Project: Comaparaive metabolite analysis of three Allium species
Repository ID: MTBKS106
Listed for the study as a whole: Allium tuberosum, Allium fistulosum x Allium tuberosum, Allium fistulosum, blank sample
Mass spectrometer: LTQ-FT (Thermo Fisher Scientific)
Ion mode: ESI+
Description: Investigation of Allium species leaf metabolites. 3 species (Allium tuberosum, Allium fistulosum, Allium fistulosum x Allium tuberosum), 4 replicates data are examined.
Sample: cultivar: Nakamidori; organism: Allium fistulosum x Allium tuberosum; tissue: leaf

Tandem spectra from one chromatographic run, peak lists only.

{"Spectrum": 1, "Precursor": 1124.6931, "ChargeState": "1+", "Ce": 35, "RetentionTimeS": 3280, "mass_to_charge": [994.6302, 995.6058, 1038.6473, 1065.6345, 1066.6057, 1067.6350, 1096.5713, 1105.5736, 1106.6490], "intensity": [4, 7, 3, 45, 100, 7, 3, 9, 27]}

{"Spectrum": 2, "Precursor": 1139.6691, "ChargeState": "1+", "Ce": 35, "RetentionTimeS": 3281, "mass_to_charge": [1010.5381, 1053.4952, 1081.5599, 1082.6752, 1111.6105, 1121.6091, 1122.6627], "intensity": [5, 3, 100, 9, 3, 42, 3]}

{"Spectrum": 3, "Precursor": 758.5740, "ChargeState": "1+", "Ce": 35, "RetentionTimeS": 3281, "mass_to_charge": [264.9899, 281.0924, 317.3647, 319.3981, 341.1904, 354.9185, 406.9770, 476.8371, 478.3334, 484.9521, 496.3179, 501.9263, 502.6119, 520.5179, 526.9859, 529.3464, 537.7086, 553.2751, 558.1605, 584.4550, 588.5460, 621.0530, 653.3547, 688.3980, 712.1634, 713.5488, 714.5827, 716.4764, 723.4075, 734.7183, 737.3690, 740.0874, 740.7355, 742.2178], "intensity": [4, 26, 28, 7, 15, 8, 6, 29, 58, 8, 100, 44, 35, 29, 11, 10, 8, 30, 15, 4, 11, 17, 25, 22, 7, 14, 10, 30, 28, 19, 11, 68, 28, 43]}

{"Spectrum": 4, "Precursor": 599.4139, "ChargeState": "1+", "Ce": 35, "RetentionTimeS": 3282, "mass_to_charge": [203.1601, 207.0252, 209.2524, 221.1869, 233.2249, 235.2721, 237.2067, 247.1781, 251.2747, 259.2266, 261.1358, 263.3250, 273.1957, 281.2122, 289.1704, 299.3343, 313.3152, 325.2920, 359.2913, 364.2543, 365.3074, 373.2750, 377.2550, 387.3265, 389.3643, 391.2535, 401.3590, 415.4103, 419.0966, 431.3198, 441.2769, 489.4240, 493.3425, 507.3384, 563.4489, 581.4376], "intensity": [3, 5, 6, 18, 4, 3, 3, 4, 3, 3, 3, 3, 3, 5, 4, 4, 3, 3, 4, 7, 5, 7, 5, 4, 3, 8, 3, 5, 3, 3, 7, 6, 3, 100, 7, 36]}

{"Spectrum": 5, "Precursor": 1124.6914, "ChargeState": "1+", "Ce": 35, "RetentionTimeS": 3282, "mass_to_charge": [994.6506, 995.6716, 1038.7017, 1065.6705, 1066.6670, 1067.7000, 1095.6931, 1096.6648, 1105.7192, 1106.6785], "intensity": [5, 7, 4, 50, 100, 6, 2, 4, 13, 26]}

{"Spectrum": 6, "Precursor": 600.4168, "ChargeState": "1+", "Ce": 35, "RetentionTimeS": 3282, "mass_to_charge": [181.1488, 203.1524, 207.2326, 209.1949, 221.1369, 222.1165, 223.1759, 233.2211, 235.1973, 237.1898, 261.2482, 275.2070, 281.2693, 287.2390, 299.2480, 355.2559, 359.3250, 364.3072, 365.2182, 373.1697, 377.2238, 391.4118, 401.3913, 415.4218, 419.4195, 431.3456, 441.3540, 489.4073, 493.3000, 507.3408, 508.3208, 525.3377, 543.1295, 563.4121, 581.3283, 582.4401], "intensity": [4, 4, 6, 5, 29, 4, 4, 6, 4, 5, 4, 3, 8, 4, 6, 4, 6, 6, 7, 5, 9, 7, 3, 4, 5, 4, 7, 5, 6, 100, 45, 3, 5, 9, 54, 20]}

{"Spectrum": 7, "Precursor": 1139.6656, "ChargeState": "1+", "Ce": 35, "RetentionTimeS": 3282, "mass_to_charge": [1010.5090, 1053.5779, 1081.5525, 1082.5753, 1111.5681, 1121.5963, 1122.6998], "intensity": [3, 3, 100, 11, 3, 37, 4]}

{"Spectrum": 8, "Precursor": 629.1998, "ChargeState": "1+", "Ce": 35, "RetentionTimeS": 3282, "mass_to_charge": [221.1664, 264.8427, 285.0309, 309.1011, 329.1126, 353.0374, 356.0690, 371.9376, 415.2019, 416.4997, 568.6946, 569.4586, 583.4656, 584.4467, 586.4241, 592.8737, 593.7482, 597.0173, 600.3174, 611.2125, 612.4329], "intensity": [3, 3, 5, 2, 3, 2, 3, 2, 10, 2, 2, 3, 3, 4, 5, 2, 2, 3, 2, 100, 15]}

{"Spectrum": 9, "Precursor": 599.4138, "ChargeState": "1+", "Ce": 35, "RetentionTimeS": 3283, "mass_to_charge": [179.1918, 207.2328, 211.2512, 221.1313, 223.1465, 225.0989, 233.2370, 235.1383, 247.2322, 263.2903, 273.2938, 275.2457, 281.1950, 285.3283, 289.3245, 291.3113, 297.1767, 299.2790, 313.3555, 341.2996, 347.1341, 364.3672, 365.3106, 373.2781, 377.2238, 387.3378, 391.3330, 415.2640, 419.3198, 431.1993, 441.3738, 489.4068, 493.2373, 507.3362, 563.3658, 581.4210], "intensity": [2, 4, 2, 24, 3, 4, 4, 3, 5, 2, 2, 3, 4, 2, 2, 2, 2, 5, 2, 3, 2, 5, 3, 2, 5, 3, 8, 4, 4, 5, 7, 6, 3, 100, 8, 37]}

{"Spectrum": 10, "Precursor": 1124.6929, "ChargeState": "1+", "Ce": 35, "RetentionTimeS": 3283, "mass_to_charge": [863.5417, 994.5966, 995.6382, 1037.6765, 1038.7224, 1065.6969, 1066.6584, 1067.6620, 1095.6041, 1096.7416, 1105.6423, 1106.6575], "intensity": [2, 5, 7, 3, 4, 74, 100, 6, 2, 4, 15, 24]}

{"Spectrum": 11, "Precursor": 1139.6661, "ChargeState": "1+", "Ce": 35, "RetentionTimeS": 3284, "mass_to_charge": [1010.5762, 1053.5671, 1081.6300, 1082.6991, 1111.7198, 1121.6177, 1122.7659], "intensity": [4, 3, 100, 7, 3, 40, 3]}

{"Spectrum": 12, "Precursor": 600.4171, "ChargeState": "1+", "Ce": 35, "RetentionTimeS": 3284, "mass_to_charge": [181.1968, 203.2486, 207.1476, 209.1395, 221.1527, 223.1678, 225.1842, 233.1992, 237.1381, 247.2358, 251.2393, 259.2136, 263.1351, 273.2935, 281.2531, 287.2764, 299.2621, 311.2409, 359.3703, 364.2709, 365.3173, 373.3204, 377.3238, 387.3601, 391.1860, 419.3193, 431.3348, 441.4417, 507.3541, 508.4103, 525.2243, 543.3537, 563.3908, 564.4390, 581.3188, 582.4263], "intensity": [4, 4, 6, 9, 26, 6, 5, 8, 4, 4, 4, 4, 4, 4, 6, 4, 6, 5, 4, 5, 4, 4, 9, 4, 11, 7, 4, 8, 100, 28, 4, 4, 10, 4, 48, 19]}

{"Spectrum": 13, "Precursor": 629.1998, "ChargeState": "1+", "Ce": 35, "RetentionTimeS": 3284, "mass_to_charge": [221.1712, 265.1390, 285.0517, 328.8660, 353.0790, 372.0036, 407.9474, 415.2249, 523.3111, 567.7403, 568.7044, 569.4790, 586.4423, 587.2874, 596.4785, 597.2281, 611.1674, 612.2304], "intensity": [4, 3, 4, 8, 4, 3, 2, 8, 3, 2, 3, 4, 4, 3, 2, 7, 100, 14]}

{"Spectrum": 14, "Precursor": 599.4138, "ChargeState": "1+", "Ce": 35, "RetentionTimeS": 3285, "mass_to_charge": [195.1620, 203.2354, 207.1871, 209.2215, 211.1405, 221.2209, 223.2228, 233.2694, 247.2301, 251.1797, 281.2449, 285.2653, 289.2301, 291.2819, 299.2203, 311.2469, 313.2575, 365.3298, 373.2174, 377.3306, 387.2163, 391.3575, 413.3080, 415.3458, 417.1680, 419.3422, 431.2548, 441.3845, 443.2959, 489.5072, 493.3701, 507.3153, 541.4864, 543.3115, 563.3946, 581.4227], "intensity": [5, 3, 5, 6, 4, 26, 4, 7, 6, 3, 5, 5, 5, 4, 9, 4, 3, 6, 4, 6, 4, 12, 4, 5, 5, 3, 5, 7, 3, 4, 5, 100, 3, 3, 8, 38]}

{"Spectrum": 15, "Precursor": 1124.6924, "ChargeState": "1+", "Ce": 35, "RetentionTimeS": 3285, "mass_to_charge": [864.5536, 994.8783, 995.6748, 1038.6843, 1062.6388, 1065.6226, 1066.6460, 1067.6499, 1096.6895, 1105.7522, 1106.6859], "intensity": [3, 5, 6, 3, 2, 41, 100, 6, 3, 12, 25]}

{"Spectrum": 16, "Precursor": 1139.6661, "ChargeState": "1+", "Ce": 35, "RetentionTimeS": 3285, "mass_to_charge": [1010.5262, 1053.5566, 1081.6125, 1082.7101, 1111.6311, 1121.5767, 1122.5869], "intensity": [4, 3, 100, 10, 3, 38, 4]}

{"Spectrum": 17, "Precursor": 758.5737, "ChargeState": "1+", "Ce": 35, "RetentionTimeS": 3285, "mass_to_charge": [276.3259, 281.3082, 295.2458, 317.1653, 333.0599, 350.1830, 357.6509, 415.9053, 419.3492, 477.0745, 478.1865, 479.5369, 496.5833, 502.2820, 503.0140, 510.8640, 553.4694, 556.0018, 575.6732, 627.9610, 634.0789, 646.5865, 654.6577, 681.1213, 684.4388, 685.2342, 688.6420, 698.1223, 701.4837, 706.9879, 709.4428, 712.3221, 714.6134, 739.2694, 740.6102, 742.2022], "intensity": [14, 14, 7, 11, 7, 7, 11, 17, 8, 14, 14, 5, 34, 100, 10, 17, 22, 11, 3, 3, 16, 8, 4, 7, 6, 7, 7, 5, 22, 34, 7, 15, 8, 12, 8, 11]}

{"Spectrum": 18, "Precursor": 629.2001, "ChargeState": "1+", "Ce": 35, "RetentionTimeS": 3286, "mass_to_charge": [223.0888, 265.0265, 284.9697, 309.1335, 329.1228, 355.0366, 370.9592, 371.9238, 415.3408, 416.2750, 445.8325, 544.5613, 567.2693, 569.2641, 583.3677, 584.3300, 586.5228, 592.9504, 593.8726, 610.5518, 611.2889, 612.2938], "intensity": [2, 2, 5, 2, 9, 2, 4, 3, 8, 4, 2, 2, 2, 3, 2, 3, 5, 3, 3, 20, 100, 18]}

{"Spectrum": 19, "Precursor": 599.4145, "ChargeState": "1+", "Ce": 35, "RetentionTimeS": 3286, "mass_to_charge": [181.2193, 195.1613, 207.2252, 209.1258, 221.2117, 223.1709, 233.2248, 251.2922, 261.2132, 275.1546, 281.1629, 286.1628, 287.0978, 289.0859, 299.3091, 311.2793, 313.2747, 315.3036, 359.2198, 364.2080, 377.2244, 387.3436, 391.3439, 401.3680, 413.2434, 415.3893, 419.3312, 431.3403, 441.3593, 493.2836, 507.3511, 541.3374, 543.3797, 563.4072, 580.7903, 581.4700], "intensity": [5, 6, 7, 7, 35, 4, 6, 4, 6, 4, 5, 4, 5, 4, 7, 5, 4, 4, 4, 5, 9, 9, 14, 4, 7, 4, 9, 7, 8, 6, 100, 4, 5, 8, 5, 37]}

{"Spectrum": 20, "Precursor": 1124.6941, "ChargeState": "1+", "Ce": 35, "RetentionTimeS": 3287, "mass_to_charge": [864.5323, 994.6523, 995.5703, 1038.6350, 1065.6296, 1066.6267, 1067.6382, 1096.6460, 1105.7844, 1106.7324], "intensity": [2, 4, 7, 3, 47, 100, 9, 4, 12, 24]}

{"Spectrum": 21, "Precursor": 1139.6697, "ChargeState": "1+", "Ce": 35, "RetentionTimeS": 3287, "mass_to_charge": [1010.5339, 1053.5945, 1081.5887, 1082.6160, 1111.5829, 1121.5981, 1122.7014], "intensity": [5, 3, 100, 8, 2, 39, 4]}

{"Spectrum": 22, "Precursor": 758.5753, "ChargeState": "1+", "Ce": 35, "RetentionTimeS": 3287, "mass_to_charge": [251.0511, 341.1806, 405.6757, 409.8752, 414.8969, 417.3508, 437.8862, 478.5246, 496.2980, 497.5171, 501.5824, 502.3794, 504.2535, 506.6883, 520.3899, 536.6462, 542.0886, 554.4366, 575.6450, 596.4907, 612.7465, 614.6874, 630.7916, 637.3912, 639.4105, 654.2346, 675.5472, 680.2254, 689.1497, 712.2480, 714.4471, 722.6468, 723.9061, 739.5596, 740.5752, 741.2714], "intensity": [8, 15, 16, 13, 8, 14, 29, 100, 77, 16, 6, 32, 8, 6, 14, 6, 10, 8, 14, 36, 11, 17, 12, 6, 6, 19, 15, 26, 12, 33, 7, 9, 12, 14, 19, 5]}

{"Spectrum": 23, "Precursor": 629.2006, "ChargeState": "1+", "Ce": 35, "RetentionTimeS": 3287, "mass_to_charge": [221.1291, 265.0509, 285.0626, 308.9120, 329.0101, 355.1121, 371.1357, 415.3018, 479.2932, 505.1365, 523.1077, 567.1191, 569.2075, 585.6804, 597.3207, 611.1838, 612.2344], "intensity": [4, 3, 5, 3, 7, 3, 2, 6, 2, 3, 5, 2, 5, 4, 4, 100, 18]}

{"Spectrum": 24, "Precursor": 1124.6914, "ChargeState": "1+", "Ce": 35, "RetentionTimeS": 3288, "mass_to_charge": [863.5038, 864.5360, 994.6824, 995.6603, 1037.6033, 1038.6257, 1065.6372, 1066.6521, 1067.6523, 1095.7411, 1096.7130, 1105.6660, 1106.6758], "intensity": [2, 2, 6, 7, 2, 4, 67, 100, 5, 3, 4, 15, 24]}

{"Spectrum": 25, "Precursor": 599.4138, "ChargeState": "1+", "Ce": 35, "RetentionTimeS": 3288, "mass_to_charge": [181.1687, 195.2307, 203.1711, 207.1051, 208.9856, 211.2509, 221.0862, 233.2068, 235.2098, 237.1614, 246.9352, 251.2718, 261.2098, 275.2710, 287.2823, 299.2525, 311.2477, 313.2897, 317.3475, 325.2042, 329.1234, 365.3375, 377.2526, 387.4056, 391.2201, 413.3954, 415.2686, 417.2953, 431.3156, 441.2125, 493.3455, 507.2999, 525.3239, 543.4252, 563.4622, 581.3812], "intensity": [6, 5, 7, 6, 10, 5, 49, 6, 6, 6, 7, 5, 6, 6, 9, 10, 7, 6, 5, 5, 5, 10, 15, 5, 20, 6, 6, 5, 11, 12, 5, 100, 5, 9, 12, 65]}

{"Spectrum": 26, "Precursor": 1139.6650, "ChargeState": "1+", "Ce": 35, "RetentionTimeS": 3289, "mass_to_charge": [1010.6041, 1053.6809, 1081.5734, 1082.7141, 1121.5928, 1122.7061], "intensity": [4, 3, 100, 9, 40, 4]}

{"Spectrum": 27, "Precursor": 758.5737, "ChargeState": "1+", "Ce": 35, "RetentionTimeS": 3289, "mass_to_charge": [282.2087, 287.1488, 336.9117, 408.1790, 415.3284, 447.1293, 476.4980, 478.1454, 487.0720, 496.2521, 502.3148, 520.3511, 547.2879, 573.4055, 575.5250, 611.4331, 623.0901, 642.7477, 653.8193, 686.6711, 700.1381, 724.1779, 727.5513, 739.5582, 740.7211, 742.0685], "intensity": [18, 16, 5, 15, 77, 16, 38, 30, 16, 81, 100, 10, 12, 6, 4, 11, 13, 11, 16, 8, 8, 14, 14, 3, 7, 11]}

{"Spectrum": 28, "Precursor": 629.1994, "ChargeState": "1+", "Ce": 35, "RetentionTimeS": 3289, "mass_to_charge": [223.1715, 265.0815, 285.1358, 309.1486, 328.3578, 329.0887, 353.0787, 356.3666, 371.2763, 372.0216, 415.3591, 416.4721, 436.4445, 543.3411, 567.3409, 568.5170, 585.3781, 586.3430, 593.3858, 597.3235, 610.6685, 611.3483, 612.3784], "intensity": [4, 2, 5, 3, 3, 6, 4, 2, 5, 3, 11, 3, 2, 3, 3, 2, 2, 3, 3, 5, 31, 100, 19]}

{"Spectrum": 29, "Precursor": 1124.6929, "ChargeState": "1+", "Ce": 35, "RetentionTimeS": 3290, "mass_to_charge": [864.5497, 994.7683, 995.6492, 1038.6986, 1065.8312, 1066.6918, 1067.7058, 1096.6779, 1105.8354, 1106.7245], "intensity": [2, 3, 7, 4, 46, 100, 7, 4, 10, 25]}

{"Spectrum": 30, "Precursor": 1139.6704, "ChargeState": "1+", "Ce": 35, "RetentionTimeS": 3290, "mass_to_charge": [1010.5189, 1053.7297, 1081.5879, 1082.6786, 1111.4763, 1121.6024, 1122.7158], "intensity": [3, 2, 100, 10, 2, 40, 4]}

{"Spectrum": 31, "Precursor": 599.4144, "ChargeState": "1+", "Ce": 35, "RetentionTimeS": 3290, "mass_to_charge": [181.0851, 197.1598, 203.1555, 207.1284, 209.2406, 221.1189, 223.1780, 233.1928, 235.2076, 247.2459, 251.1823, 275.2120, 277.1974, 287.2234, 299.2695, 311.3517, 313.2334, 315.2192, 355.4004, 365.3630, 373.3859, 377.2913, 387.3717, 391.2734, 413.2933, 415.2371, 419.3896, 431.2401, 441.3101, 493.3077, 507.3655, 525.2292, 541.2932, 543.4105, 563.4828, 581.3503], "intensity": [11, 7, 9, 9, 10, 65, 9, 9, 9, 10, 9, 11, 8, 9, 15, 8, 14, 9, 6, 14, 7, 22, 14, 26, 10, 8, 20, 18, 8, 7, 100, 8, 9, 13, 17, 71]}

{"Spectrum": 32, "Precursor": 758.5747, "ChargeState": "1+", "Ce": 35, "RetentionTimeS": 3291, "mass_to_charge": [370.8825, 390.1964, 406.3642, 414.4980, 426.3066, 444.9995, 460.3432, 476.3567, 477.4164, 478.4031, 496.1331, 501.0457, 502.2734, 503.2437, 519.2434, 527.3392, 541.4933, 553.4086, 575.4055, 586.8149, 614.3240, 632.3453, 635.3007, 645.4083, 652.5290, 665.2591, 669.9783, 699.7296, 711.8721, 712.5963, 723.0808, 729.8554, 738.4160, 740.3248, 741.1169, 741.7835], "intensity": [8, 12, 20, 10, 15, 34, 20, 14, 7, 81, 94, 9, 100, 11, 23, 19, 7, 59, 25, 9, 13, 13, 8, 11, 10, 12, 8, 19, 15, 16, 10, 18, 16, 81, 30, 60]}

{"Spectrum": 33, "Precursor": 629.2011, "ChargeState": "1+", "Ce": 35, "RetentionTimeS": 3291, "mass_to_charge": [222.9763, 265.0708, 285.1185, 329.0424, 371.1096, 372.1216, 407.9000, 415.2311, 445.8907, 479.3312, 501.5204, 543.4047, 567.3021, 568.2219, 569.2879, 570.7595, 584.4268, 585.8368, 586.5084, 592.7852, 597.4967, 610.5967, 611.2356, 612.2883], "intensity": [5, 3, 6, 4, 5, 2, 2, 9, 3, 2, 4, 2, 3, 2, 10, 3, 2, 3, 3, 3, 7, 17, 100, 15]}

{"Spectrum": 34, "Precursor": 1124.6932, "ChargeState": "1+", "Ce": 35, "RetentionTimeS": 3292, "mass_to_charge": [994.5731, 995.6282, 1038.6707, 1065.6311, 1066.6232, 1067.7493, 1096.5981, 1105.6274, 1106.6455], "intensity": [4, 8, 4, 51, 100, 7, 4, 11, 24]}

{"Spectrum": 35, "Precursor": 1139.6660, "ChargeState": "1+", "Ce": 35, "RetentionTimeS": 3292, "mass_to_charge": [1010.5640, 1053.6541, 1081.6056, 1082.6794, 1111.6658, 1121.6221, 1122.5664], "intensity": [4, 3, 100, 8, 3, 37, 4]}

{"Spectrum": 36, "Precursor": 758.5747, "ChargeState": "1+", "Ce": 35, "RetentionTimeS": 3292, "mass_to_charge": [252.8682, 281.2195, 352.4378, 355.1199, 371.1592, 396.9729, 400.4214, 407.7415, 415.2708, 419.4070, 420.4873, 443.3600, 469.3536, 474.9142, 477.3909, 478.4614, 479.3126, 480.2975, 496.2953, 502.4257, 520.3102, 574.8396, 575.4659, 633.3120, 639.3434, 681.6852, 684.7098, 698.2911, 699.9117, 704.7397, 715.1823, 716.9266, 722.8587, 739.8123, 741.0034, 742.0530], "intensity": [24, 69, 8, 15, 21, 8, 33, 49, 41, 15, 16, 55, 30, 44, 45, 79, 28, 22, 96, 100, 93, 8, 35, 46, 33, 20, 12, 9, 55, 12, 12, 12, 19, 13, 18, 76]}

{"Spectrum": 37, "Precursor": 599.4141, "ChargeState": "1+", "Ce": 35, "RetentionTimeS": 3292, "mass_to_charge": [181.1032, 195.2021, 197.2333, 203.0692, 209.2307, 211.2045, 221.1554, 223.1132, 233.0977, 245.1610, 247.1733, 249.0514, 251.2148, 263.1065, 273.2515, 275.2489, 287.3580, 299.3696, 311.3102, 313.3482, 365.2609, 373.2872, 375.3566, 377.2725, 387.3638, 391.2872, 413.3608, 419.3544, 427.2949, 431.3350, 441.3234, 507.3555, 541.4211, 543.2637, 563.4501, 581.3928], "intensity": [12, 11, 11, 11, 15, 9, 98, 18, 14, 7, 23, 9, 11, 9, 7, 10, 13, 22, 12, 13, 15, 9, 9, 20, 22, 34, 12, 29, 7, 29, 13, 99, 12, 19, 15, 100]}

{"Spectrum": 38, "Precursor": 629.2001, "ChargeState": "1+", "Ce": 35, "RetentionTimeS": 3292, "mass_to_charge": [265.0110, 289.2234, 308.8521, 310.1086, 327.0811, 328.8654, 370.8741, 376.4152, 407.3222, 415.2284, 416.3772, 432.2576, 478.5272, 528.5666, 535.6728, 554.6395, 557.8328, 569.4656, 571.3892, 579.6270, 583.0781, 586.2967, 592.0735, 592.9829, 597.5764, 610.6631, 611.2753, 612.2133], "intensity": [12, 2, 3, 2, 3, 6, 5, 3, 2, 12, 3, 2, 3, 2, 3, 2, 2, 8, 2, 3, 5, 3, 2, 3, 12, 29, 100, 23]}

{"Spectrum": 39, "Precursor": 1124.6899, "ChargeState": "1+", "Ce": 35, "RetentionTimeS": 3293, "mass_to_charge": [864.5583, 899.5499, 994.6082, 995.6178, 1037.6208, 1038.5754, 1065.6246, 1066.6008, 1067.5903, 1095.6917, 1096.6793, 1105.6892, 1106.6826, 1107.7223], "intensity": [2, 3, 6, 8, 2, 3, 55, 100, 8, 3, 4, 14, 28, 3]}

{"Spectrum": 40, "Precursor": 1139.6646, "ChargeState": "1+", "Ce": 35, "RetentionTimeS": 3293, "mass_to_charge": [1010.4886, 1053.6238, 1081.5845, 1082.6052, 1111.5964, 1121.6123, 1122.6846], "intensity": [4, 3, 100, 8, 3, 39, 2]}
